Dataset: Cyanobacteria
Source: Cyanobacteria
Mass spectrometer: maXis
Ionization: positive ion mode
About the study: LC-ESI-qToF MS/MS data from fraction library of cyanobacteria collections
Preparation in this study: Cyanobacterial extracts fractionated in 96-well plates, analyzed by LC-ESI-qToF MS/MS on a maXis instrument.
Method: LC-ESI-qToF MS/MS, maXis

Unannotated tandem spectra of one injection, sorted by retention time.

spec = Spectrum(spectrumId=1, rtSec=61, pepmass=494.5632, mass=[494.568,288.920,226.952,158.965,270.315,355.107,356.925,311.320,408.222,289.915], intensity=[1000,166,131,86,80,68,68,67,65,61])

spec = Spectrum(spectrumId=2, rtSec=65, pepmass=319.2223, mass=[162.974,240.989,319.226,180.986,163.979,164.969,241.987,242.978,104.856,146.006], intensity=[1000,588,390,150,77,77,69,69,61,53])

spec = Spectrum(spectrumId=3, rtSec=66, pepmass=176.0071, mass=[137.001,97.995,107.000,116.005,146.007,101.003,147.007,117.003,158.955,98.991], intensity=[1000,885,717,678,565,274,273,141,124,121])

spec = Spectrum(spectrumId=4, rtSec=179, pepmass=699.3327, mass=[361.163,362.168,361.124,699.331,299.123,359.148,365.100,279.115,265.169,386.162], intensity=[1000,230,136,130,78,78,75,74,70,63])

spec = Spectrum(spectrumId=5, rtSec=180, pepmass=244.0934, mass=[244.094,226.177,161.092,186.101,227.008,201.169,118.951,145.113,182.983,199.145], intensity=[1000,189,79,79,79,74,71,71,71,71])

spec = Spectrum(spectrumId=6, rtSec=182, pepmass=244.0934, mass=[244.094,182.079,140.144,171.116,143.084,162.950,164.064,180.077,194.052,218.043], intensity=[1000,144,133,124,119,101,90,87,87,87])

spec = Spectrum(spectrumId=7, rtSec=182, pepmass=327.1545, mass=[327.157,286.283,163.021,247.127,308.202,139.125,109.101,215.149,229.076,297.127], intensity=[1000,120,90,87,86,80,76,73,73,72])

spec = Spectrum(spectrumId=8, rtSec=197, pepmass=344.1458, mass=[344.149,272.162,189.087,300.156,327.199,205.067,268.130,187.073,206.097,141.113], intensity=[1000,428,238,159,155,113,103,98,95,93])

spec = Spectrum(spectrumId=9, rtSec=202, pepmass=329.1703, mass=[329.172,327.189,235.155,327.164,251.200,279.139,185.157,157.116,237.938,163.115], intensity=[1000,128,110,93,89,82,81,78,78,74])

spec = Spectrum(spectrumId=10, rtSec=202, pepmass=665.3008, mass=[344.147,345.149,340.185,272.158,300.154,342.189,665.296,341.202,645.374,343.162], intensity=[1000,231,218,106,106,106,100,99,98,86])

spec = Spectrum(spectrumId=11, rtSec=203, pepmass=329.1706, mass=[329.173,313.182,327.152,109.059,185.108,312.163,265.098,188.088,204.107,113.095], intensity=[1000,166,133,129,101,96,94,92,90,87])

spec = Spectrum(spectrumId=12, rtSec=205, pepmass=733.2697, mass=[378.133,379.133,306.147,380.134,733.274,261.150,381.136,236.136,513.623,516.654], intensity=[1000,358,123,112,73,69,69,57,51,51])

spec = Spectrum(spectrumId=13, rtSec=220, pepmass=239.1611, mass=[239.162,162.972,223.168,107.084,237.104,115.033,180.991,224.201,138.951,205.158], intensity=[1000,265,76,70,65,61,55,55,54,54])

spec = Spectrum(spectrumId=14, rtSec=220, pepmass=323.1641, mass=[323.164,237.042,143.981,159.121,251.132,262.128,306.224,205.166,306.991,107.874], intensity=[1000,45,43,41,41,40,40,38,38,36])

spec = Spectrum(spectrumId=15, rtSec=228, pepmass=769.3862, mass=[437.194,438.197,355.185,439.201,319.047,356.195,477.107,356.928,232.107,319.132], intensity=[1000,317,193,139,50,47,45,43,42,42])

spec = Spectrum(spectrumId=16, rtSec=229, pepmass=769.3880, mass=[437.192,438.197,355.189,439.200,183.110,436.984,400.183,480.080,574.720,598.327], intensity=[1000,254,248,97,67,63,60,57,57,55])

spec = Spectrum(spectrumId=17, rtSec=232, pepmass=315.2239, mass=[239.162,315.224,240.164,249.156,313.213,101.004,313.250,127.006,159.078,246.074], intensity=[1000,350,133,98,96,94,78,73,72,69])

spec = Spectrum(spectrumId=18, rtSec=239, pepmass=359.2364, mass=[359.242,357.203,145.101,280.200,244.055,303.132,279.196,171.045,331.987,192.069], intensity=[1000,161,76,72,71,70,68,66,65,64])

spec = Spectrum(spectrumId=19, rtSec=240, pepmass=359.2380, mass=[359.240,357.205,319.095,264.030,157.136,137.025,328.267,341.182,155.090,279.158], intensity=[1000,167,90,72,68,64,61,59,56,56])

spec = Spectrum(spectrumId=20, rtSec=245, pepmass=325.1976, mass=[325.201,323.256,323.217,279.231,173.131,323.160,187.036,255.068,285.278,295.277], intensity=[1000,114,109,79,56,54,40,38,38,38])

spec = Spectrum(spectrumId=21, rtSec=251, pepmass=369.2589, mass=[369.260,295.190,254.183,296.192,351.247,293.211,211.136,297.197,367.229,367.156], intensity=[1000,193,111,91,84,76,74,74,73,72])

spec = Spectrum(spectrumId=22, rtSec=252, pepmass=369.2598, mass=[369.258,295.187,351.256,254.184,121.063,253.176,296.194,323.148,301.174,293.203], intensity=[1000,698,312,177,139,133,130,130,127,124])

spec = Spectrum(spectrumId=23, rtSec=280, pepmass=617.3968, mass=[331.185,245.108,332.181,309.201,333.207,313.174,370.067,257.110,172.977,165.063], intensity=[1000,201,132,125,111,101,97,95,93,86])

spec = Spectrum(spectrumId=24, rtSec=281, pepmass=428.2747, mass=[354.203,428.277,355.206,410.263,284.156,201.075,244.127,109.107,105.073,233.065], intensity=[1000,884,229,139,132,76,64,56,54,54])

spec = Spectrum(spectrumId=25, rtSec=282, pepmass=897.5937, mass=[611.382,239.095,307.158,325.170,257.108,507.301,612.383,439.237,275.117,209.088], intensity=[1000,842,776,568,549,435,319,239,211,186])

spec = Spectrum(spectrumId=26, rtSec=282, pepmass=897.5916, mass=[611.382,239.096,307.157,325.168,257.107,612.382,308.155,507.296,331.183,275.114], intensity=[1000,855,820,682,669,377,336,297,235,232])

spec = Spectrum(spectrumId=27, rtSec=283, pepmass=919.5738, mass=[633.364,789.990,639.379,313.169,329.139,634.365,261.076,530.285,529.281,347.149], intensity=[1000,410,358,278,274,260,250,250,247,233])

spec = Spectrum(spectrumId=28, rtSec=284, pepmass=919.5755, mass=[633.360,639.383,634.376,529.280,347.163,433.193,325.162,530.287,345.215,461.221], intensity=[1000,458,403,318,305,305,301,288,280,271])

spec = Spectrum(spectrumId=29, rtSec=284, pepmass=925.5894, mass=[922.008,923.011,639.380,313.176,924.025,467.240,789.982,640.399,353.165,492.324], intensity=[1000,591,280,166,113,99,98,85,80,77])

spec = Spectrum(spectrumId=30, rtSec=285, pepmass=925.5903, mass=[922.015,923.010,313.175,639.386,331.188,257.112,641.386,258.113,239.095,354.164], intensity=[1000,373,249,175,130,104,103,73,64,62])

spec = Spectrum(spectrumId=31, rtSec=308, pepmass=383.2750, mass=[383.274,351.250,183.095,113.020,337.234,267.157,291.231,253.120,365.264,169.086], intensity=[1000,244,211,187,129,125,108,105,105,101])

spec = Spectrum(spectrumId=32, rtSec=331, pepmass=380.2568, mass=[380.258,249.115,378.234,147.047,294.088,323.232,301.969,184.097,239.090,300.936], intensity=[1000,56,56,49,47,46,44,43,42,42])

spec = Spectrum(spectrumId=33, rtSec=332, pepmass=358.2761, mass=[294.278,358.278,295.281,122.062,355.283,105.039,191.070,356.280,340.259,281.211], intensity=[1000,477,228,205,128,113,104,76,65,61])

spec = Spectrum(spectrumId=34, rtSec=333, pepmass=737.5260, mass=[380.260,381.262,316.264,382.261,289.247,133.104,226.978,369.226,187.107,218.101], intensity=[1000,236,126,86,71,59,59,59,56,54])

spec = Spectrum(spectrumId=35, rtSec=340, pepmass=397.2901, mass=[397.292,295.185,379.280,323.216,199.069,299.161,113.021,253.177,395.273,282.214], intensity=[1000,213,207,130,128,117,102,99,87,82])

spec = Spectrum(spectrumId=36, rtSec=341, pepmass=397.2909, mass=[397.292,323.219,379.283,282.216,113.021,283.189,254.186,253.178,269.172,311.219], intensity=[1000,153,130,126,84,76,52,46,43,42])

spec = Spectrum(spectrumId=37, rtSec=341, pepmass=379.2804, mass=[379.283,377.229,284.763,185.014,145.946,173.017,279.146,363.341,248.139,377.305], intensity=[1000,88,85,81,79,78,73,73,71,71])

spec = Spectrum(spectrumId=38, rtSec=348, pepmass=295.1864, mass=[295.188,160.133,149.020,277.213,219.193,265.169,143.092,159.123,237.076,144.086], intensity=[1000,190,64,61,49,43,42,41,41,39])

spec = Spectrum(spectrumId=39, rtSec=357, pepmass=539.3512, mass=[539.354,325.161,199.057,200.061,519.489,99.957,404.206,509.904,392.686,186.114], intensity=[1000,247,183,123,121,115,106,106,98,94])

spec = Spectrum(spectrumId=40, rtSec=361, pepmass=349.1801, mass=[349.181,347.159,195.126,181.093,178.092,226.954,326.182,189.168,99.963,206.114], intensity=[1000,165,136,113,106,96,86,81,79,79])

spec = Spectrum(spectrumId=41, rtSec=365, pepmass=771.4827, mass=[771.484,693.136,354.192,243.121,429.268,612.021,331.179,405.207,475.165,311.140], intensity=[1000,80,78,70,70,70,69,69,69,66])

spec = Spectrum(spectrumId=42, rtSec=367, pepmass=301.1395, mass=[301.140,131.089,117.073,112.033,157.103,162.985,221.933,239.135,123.078,135.123], intensity=[1000,81,74,73,65,65,65,64,63,63])

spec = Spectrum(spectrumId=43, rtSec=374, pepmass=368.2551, mass=[368.254,159.092,349.238,300.242,337.175,351.164,105.069,211.886,254.141,301.162], intensity=[1000,207,135,90,88,85,80,80,80,78])

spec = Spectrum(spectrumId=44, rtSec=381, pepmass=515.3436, mass=[515.343,388.244,402.255,276.194,389.249,512.275,151.115,289.159,307.130,176.138], intensity=[1000,723,126,89,83,82,77,74,71,67])

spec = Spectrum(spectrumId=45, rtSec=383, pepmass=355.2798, mass=[355.281,353.265,284.135,313.169,111.112,239.109,313.103,241.073,353.391,319.154], intensity=[1000,472,57,48,42,42,42,41,39,38])

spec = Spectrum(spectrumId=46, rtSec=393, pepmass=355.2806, mass=[355.283,353.266,297.161,299.984,145.113,265.152,271.165,77.975,169.200,230.131], intensity=[1000,182,11,9,7,7,7,7,7,7])

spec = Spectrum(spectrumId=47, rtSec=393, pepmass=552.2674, mass=[552.269,492.244,318.200,324.182,315.182,352.165,353.170,494.244,265.148,495.252], intensity=[1000,254,243,176,121,117,103,100,91,91])

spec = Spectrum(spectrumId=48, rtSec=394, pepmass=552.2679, mass=[552.270,318.205,492.245,493.251,381.164,346.197,494.246,314.170,330.170,352.164], intensity=[1000,81,59,31,30,29,28,26,21,19])

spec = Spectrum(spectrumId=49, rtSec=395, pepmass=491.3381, mass=[265.148,283.158,266.147,301.170,491.338,302.170,284.160,163.145,373.206,133.036], intensity=[1000,471,241,189,117,113,92,89,89,79])

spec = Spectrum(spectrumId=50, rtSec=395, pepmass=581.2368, mass=[581.240,501.229,503.203,563.230,537.248,491.344,519.236,538.250,209.189,564.232], intensity=[1000,274,208,119,106,101,94,76,69,68])

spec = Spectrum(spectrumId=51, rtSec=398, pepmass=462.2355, mass=[462.239,332.205,167.089,292.166,291.238,459.318,169.019,250.216,289.095,133.086], intensity=[1000,58,43,40,37,37,37,37,37,36])

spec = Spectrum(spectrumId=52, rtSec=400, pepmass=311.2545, mass=[311.256,309.237,309.135,224.932,248.971,283.162,104.950,183.070,243.158,165.088], intensity=[1000,169,90,38,35,35,35,35,35,31])

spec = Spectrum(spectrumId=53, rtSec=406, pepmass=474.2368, mass=[474.239,140.075,117.933,405.200,451.333,184.084,441.268,325.238,262.109,443.348], intensity=[1000,45,35,35,33,32,32,31,30,30])

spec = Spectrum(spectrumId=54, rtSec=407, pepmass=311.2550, mass=[311.256,309.204,122.166,232.811,159.913,273.139,215.049,239.146,70.064,236.102], intensity=[1000,147,7,7,7,6,6,6,6,5])

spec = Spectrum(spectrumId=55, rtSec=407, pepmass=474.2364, mass=[474.238,428.682,422.192,291.177,140.073,271.166,439.326,239.140,251.076,224.914], intensity=[1000,32,31,31,28,28,28,27,25,24])

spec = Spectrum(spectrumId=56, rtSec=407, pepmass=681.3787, mass=[681.381,425.215,311.254,426.227,507.286,279.156,251.125,207.144,189.045,587.371], intensity=[1000,482,157,111,106,99,96,77,75,75])

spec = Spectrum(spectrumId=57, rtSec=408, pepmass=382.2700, mass=[382.271,159.097,177.104,314.273,212.982,213.183,352.142,130.070,141.130,188.099], intensity=[1000,46,45,33,32,32,30,29,28,27])

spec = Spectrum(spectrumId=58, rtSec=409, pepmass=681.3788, mass=[681.380,425.216,426.214,279.157,507.295,309.204,355.282,49.908,394.278,382.271], intensity=[1000,285,137,109,73,67,66,65,63,60])

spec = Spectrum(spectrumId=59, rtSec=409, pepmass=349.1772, mass=[309.204,151.097,349.177,310.206,333.304,289.268,111.117,114.056,311.211,133.087], intensity=[1000,346,229,176,94,50,49,38,34,33])

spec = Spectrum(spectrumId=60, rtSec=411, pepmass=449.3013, mass=[306.196,306.697,413.222,215.060,325.167,262.167,431.227,315.707,271.175,127.006], intensity=[1000,417,405,334,288,264,227,211,150,143])

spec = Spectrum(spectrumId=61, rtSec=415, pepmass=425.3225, mass=[425.323,355.288,253.142,323.219,407.314,356.287,393.303,282.216,227.131,315.162], intensity=[1000,432,278,205,167,156,126,112,97,92])

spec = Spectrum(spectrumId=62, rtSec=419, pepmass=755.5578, mass=[355.282,356.283,311.253,313.102,213.174,420.297,752.485,397.270,421.244,467.151], intensity=[1000,203,152,106,99,99,97,96,94,94])

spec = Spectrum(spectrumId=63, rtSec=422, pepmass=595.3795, mass=[311.255,595.387,312.262,415.175,116.963,187.003,352.288,528.272,239.103,259.768], intensity=[1000,160,107,37,36,36,35,33,32,32])

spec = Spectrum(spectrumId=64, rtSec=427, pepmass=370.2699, mass=[370.272,138.091,121.064,217.197,139.094,218.199,164.071,57.066,269.187,234.151], intensity=[1000,526,520,200,177,166,141,127,121,114])

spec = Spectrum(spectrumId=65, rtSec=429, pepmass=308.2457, mass=[308.249,289.277,211.205,177.124,289.698,306.170,149.016,131.005,197.008,154.112], intensity=[1000,750,478,441,419,397,390,375,375,368])

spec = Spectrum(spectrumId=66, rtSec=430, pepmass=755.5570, mass=[355.282,356.283,360.165,317.141,269.030,751.591,508.036,271.179,356.323,178.090], intensity=[1000,292,61,59,56,52,51,50,50,47])

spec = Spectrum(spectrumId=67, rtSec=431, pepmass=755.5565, mass=[355.282,356.285,208.093,349.239,391.205,556.273,359.327,496.857,720.940,600.462], intensity=[1000,332,87,82,76,76,74,73,71,66])

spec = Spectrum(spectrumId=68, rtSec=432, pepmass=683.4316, mass=[355.282,356.281,683.440,259.169,250.102,189.132,340.205,496.098,260.131,339.181], intensity=[1000,307,202,88,85,80,73,70,67,66])

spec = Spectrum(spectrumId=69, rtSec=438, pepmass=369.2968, mass=[369.298,367.279,242.181,297.188,291.170,170.011,331.191,144.101,289.177,310.201], intensity=[1000,209,110,110,95,86,80,78,73,71])

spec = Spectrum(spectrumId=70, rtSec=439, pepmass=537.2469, mass=[537.248,447.255,493.260,519.232,448.254,520.246,535.363,494.265,248.127,329.191], intensity=[1000,502,326,313,223,157,152,135,124,105])

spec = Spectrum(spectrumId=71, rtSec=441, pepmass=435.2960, mass=[435.299,419.324,149.047,433.289,427.723,149.023,159.081,111.081,134.098,432.759], intensity=[1000,101,94,89,80,74,74,73,73,73])

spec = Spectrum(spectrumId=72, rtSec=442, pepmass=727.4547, mass=[355.281,356.286,727.459,339.988,158.965,298.180,307.228,357.288,355.369,269.122], intensity=[1000,341,180,55,54,46,45,45,44,43])

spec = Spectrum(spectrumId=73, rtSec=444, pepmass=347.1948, mass=[347.196,151.097,333.296,248.142,107.087,160.089,259.175,328.303,111.085,227.254], intensity=[1000,677,134,65,56,56,56,56,54,54])

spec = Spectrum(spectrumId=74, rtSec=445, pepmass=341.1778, mass=[341.178,285.214,119.086,234.049,151.117,263.135,338.364,215.108,157.104,235.754], intensity=[1000,112,94,83,78,72,72,69,67,67])

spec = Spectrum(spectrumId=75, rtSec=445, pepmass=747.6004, mass=[374.304,375.306,121.065,355.277,376.308,342.191,341.185,375.165,373.237,235.204], intensity=[1000,296,170,63,45,43,39,36,34,34])

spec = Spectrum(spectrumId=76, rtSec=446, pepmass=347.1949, mass=[347.196,151.096,237.223,333.296,303.170,133.096,131.089,345.173,307.132,327.275], intensity=[1000,482,94,86,67,59,53,50,49,49])

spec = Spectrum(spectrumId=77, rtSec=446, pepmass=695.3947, mass=[695.396,439.228,279.156,440.232,265.142,319.225,280.158,521.302,319.256,323.220], intensity=[1000,151,84,59,49,49,46,43,34,29])

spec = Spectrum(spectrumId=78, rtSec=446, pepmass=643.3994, mass=[341.179,342.180,640.418,325.190,151.073,516.721,253.148,254.182,280.173,382.233], intensity=[1000,242,147,116,81,74,73,73,67,67])

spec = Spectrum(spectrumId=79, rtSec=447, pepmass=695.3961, mass=[695.400,439.230,319.225,693.454,279.157,341.177,521.306,522.301,325.266,218.086], intensity=[1000,170,115,62,61,60,50,44,43,39])

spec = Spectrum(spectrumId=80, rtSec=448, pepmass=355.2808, mass=[355.282,353.211,353.263,331.301,285.171,297.179,121.105,193.124,209.119,351.407], intensity=[1000,221,24,9,8,7,7,6,6,5])

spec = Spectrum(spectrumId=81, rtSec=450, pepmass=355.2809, mass=[355.283,353.214,353.264,285.178,297.180,309.143,353.172,303.193,339.289,291.166], intensity=[1000,255,57,20,17,14,14,14,14,12])

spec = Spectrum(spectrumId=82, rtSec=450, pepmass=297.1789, mass=[297.181,155.107,251.201,232.918,219.208,247.137,218.201,199.106,281.238,257.240], intensity=[1000,123,109,69,67,65,55,54,52,51])

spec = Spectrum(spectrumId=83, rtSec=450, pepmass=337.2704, mass=[337.271,309.173,275.708,335.224,211.136,252.187,142.063,335.261,229.073,258.270], intensity=[1000,119,70,66,57,54,52,52,50,50])

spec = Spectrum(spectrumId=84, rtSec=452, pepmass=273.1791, mass=[273.179,230.219,229.217,231.221,212.207,211.204,159.088,230.080,136.978,271.113], intensity=[1000,717,216,82,78,72,71,70,68,68])

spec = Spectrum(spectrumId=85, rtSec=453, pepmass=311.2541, mass=[311.255,267.161,273.178,285.173,309.200,248.187,275.202,268.165,267.706,161.095], intensity=[1000,314,233,226,222,207,199,171,115,111])

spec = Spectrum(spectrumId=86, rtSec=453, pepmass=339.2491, mass=[339.251,322.317,337.272,337.228,337.328,254.239,337.138,299.174,158.970,273.176], intensity=[1000,291,136,112,110,98,98,93,91,91])

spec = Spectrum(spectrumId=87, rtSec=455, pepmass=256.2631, mass=[256.265,213.119,153.071,168.982,91.053,231.174,207.175,102.090,219.211,152.137], intensity=[1000,97,88,88,85,85,73,71,71,70])

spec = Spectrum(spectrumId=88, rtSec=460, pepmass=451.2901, mass=[451.293,199.125,224.103,371.256,323.249,416.278,449.243,119.090,444.367,314.276], intensity=[1000,125,124,116,110,106,106,104,104,102])

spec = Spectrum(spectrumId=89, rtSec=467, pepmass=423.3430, mass=[423.344,293.179,311.190,251.199,405.328,421.329,329.196,252.206,253.205,281.208], intensity=[1000,381,208,203,135,126,119,115,109,105])

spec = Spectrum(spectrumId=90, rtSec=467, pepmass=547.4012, mass=[293.178,311.188,294.183,547.402,312.192,329.197,295.184,165.029,219.134,298.235], intensity=[1000,572,212,191,176,131,68,51,49,49])

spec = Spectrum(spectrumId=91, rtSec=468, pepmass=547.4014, mass=[293.178,311.189,312.191,294.182,547.406,329.198,296.187,274.203,255.236,278.178], intensity=[1000,608,196,193,187,112,62,42,39,39])

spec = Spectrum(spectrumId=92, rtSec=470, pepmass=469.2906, mass=[469.290,466.536,343.225,467.542,467.312,214.090,344.223,342.274,203.120,295.160], intensity=[1000,150,118,117,47,39,38,27,26,25])

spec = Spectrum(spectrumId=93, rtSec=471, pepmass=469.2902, mass=[469.294,466.530,467.537,343.225,265.163,467.246,344.227,269.135,357.372,155.070], intensity=[1000,255,197,107,59,59,54,52,52,51])

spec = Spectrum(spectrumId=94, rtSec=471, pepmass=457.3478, mass=[457.352,414.260,109.101,409.224,125.091,313.205,222.105,233.179,455.319,424.264], intensity=[1000,76,74,74,73,69,67,64,64,58])

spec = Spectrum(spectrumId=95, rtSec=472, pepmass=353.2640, mass=[353.268,351.231,263.234,333.774,100.906,233.249,247.102,280.269,282.347,183.185], intensity=[1000,458,64,62,51,50,50,49,47,46])

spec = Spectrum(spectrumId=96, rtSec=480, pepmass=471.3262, mass=[471.327,469.349,469.252,468.801,311.878,429.206,399.738,468.327,373.210,234.102], intensity=[1000,123,108,61,60,60,59,56,55,54])

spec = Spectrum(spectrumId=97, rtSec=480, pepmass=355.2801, mass=[355.283,353.178,287.189,353.211,339.281,249.256,172.005,288.922,123.098,175.133], intensity=[1000,140,114,90,79,69,68,66,63,61])

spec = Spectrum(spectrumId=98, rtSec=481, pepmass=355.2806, mass=[355.280,331.296,287.189,288.189,119.084,275.103,313.307,314.245,49.984,263.119], intensity=[1000,117,105,98,77,77,74,74,70,69])

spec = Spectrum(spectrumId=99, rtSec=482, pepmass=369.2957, mass=[369.295,367.170,367.281,195.060,255.084,126.046,137.067,249.222,197.002,207.055], intensity=[1000,178,151,77,77,73,72,70,69,69])

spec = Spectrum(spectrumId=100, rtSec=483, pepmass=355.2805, mass=[355.281,313.289,317.180,55.914,349.324,223.135,288.929,259.099,301.084,129.071], intensity=[1000,152,111,105,84,83,81,79,77,75])

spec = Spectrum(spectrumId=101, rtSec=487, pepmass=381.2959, mass=[381.295,379.280,217.144,340.090,204.970,279.122,293.285,321.822,378.786,293.177], intensity=[1000,69,43,43,42,40,39,39,39,38])

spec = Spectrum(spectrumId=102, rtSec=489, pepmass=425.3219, mass=[425.322,213.148,422.342,271.261,340.215,302.263,355.189,141.956,271.179,303.913], intensity=[1000,105,103,85,85,84,84,82,82,82])

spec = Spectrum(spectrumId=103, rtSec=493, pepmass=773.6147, mass=[398.303,399.308,771.490,226.948,400.315,360.880,677.460,397.258,341.274,769.451], intensity=[1000,290,184,160,97,66,66,61,59,59])

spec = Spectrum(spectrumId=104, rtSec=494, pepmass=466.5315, mass=[466.535,398.306,239.146,463.299,311.141,353.871,420.280,240.163,242.294,399.309], intensity=[1000,178,175,104,96,80,80,78,77,77])

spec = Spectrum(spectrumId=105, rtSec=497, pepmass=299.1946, mass=[299.195,238.225,297.243,136.023,201.025,220.215,295.017,182.155,196.215,239.146], intensity=[1000,39,35,34,34,34,34,33,32,32])

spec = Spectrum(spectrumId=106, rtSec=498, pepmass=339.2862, mass=[339.287,324.327,336.781,107.088,205.138,337.106,93.092,293.181,294.187,211.168], intensity=[1000,160,50,28,28,27,25,22,21,20])

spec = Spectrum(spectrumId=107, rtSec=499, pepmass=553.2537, mass=[553.254,551.355,226.172,550.257,133.088,233.118,429.804,535.331,323.191,475.322], intensity=[1000,185,134,131,108,94,87,87,75,75])

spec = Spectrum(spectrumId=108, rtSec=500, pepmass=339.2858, mass=[339.287,324.328,109.103,321.271,179.186,217.159,336.781,293.184,121.064,324.391], intensity=[1000,251,32,28,21,20,20,19,18,18])

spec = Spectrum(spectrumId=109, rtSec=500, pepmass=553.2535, mass=[553.255,551.358,419.181,220.926,271.078,474.212,239.088,363.072,510.354,133.066], intensity=[1000,204,97,74,71,71,67,67,65,64])

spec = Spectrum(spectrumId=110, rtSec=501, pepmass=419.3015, mass=[419.303,391.366,285.103,410.223,301.130,403.267,300.029,107.053,158.973,195.121], intensity=[1000,77,68,64,55,55,52,51,51,51])

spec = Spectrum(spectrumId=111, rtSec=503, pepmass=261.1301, mass=[261.131,199.132,259.114,177.000,259.091,193.124,259.280,156.142,198.124,175.151], intensity=[1000,165,103,76,74,73,73,68,68,55])

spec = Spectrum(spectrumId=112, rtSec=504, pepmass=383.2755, mass=[383.276,381.300,313.243,351.190,243.216,107.081,335.212,239.210,359.236,219.040], intensity=[1000,338,31,30,26,26,26,25,25,24])

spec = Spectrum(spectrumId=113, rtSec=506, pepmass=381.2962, mass=[381.296,379.284,163.028,358.791,365.343,173.137,235.146,378.294,158.963,335.212], intensity=[1000,141,89,77,73,63,62,59,58,58])

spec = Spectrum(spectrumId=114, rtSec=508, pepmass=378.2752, mass=[357.286,341.308,357.781,378.278,339.283,376.247,217.065,219.052,205.090,149.013], intensity=[1000,790,755,699,490,469,406,385,371,364])

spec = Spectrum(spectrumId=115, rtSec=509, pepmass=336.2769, mass=[336.278,316.259,299.225,281.210,180.130,280.867,323.213,317.194,325.295,334.305], intensity=[1000,101,95,92,89,89,80,79,79,79])

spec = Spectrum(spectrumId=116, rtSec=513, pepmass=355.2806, mass=[355.281,353.196,331.306,135.120,141.161,132.096,277.147,296.303,353.353,220.938], intensity=[1000,99,86,83,75,73,73,64,61,59])

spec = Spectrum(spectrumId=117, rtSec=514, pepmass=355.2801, mass=[355.282,353.268,193.061,226.945,234.902,251.214,132.992,256.144,216.930,288.936], intensity=[1000,113,92,84,83,83,81,78,76,76])

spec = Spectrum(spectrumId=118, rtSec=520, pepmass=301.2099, mass=[301.212,257.246,258.250,240.241,124.120,82.957,277.697,261.261,114.134,123.122], intensity=[1000,328,205,176,131,85,85,82,80,77])
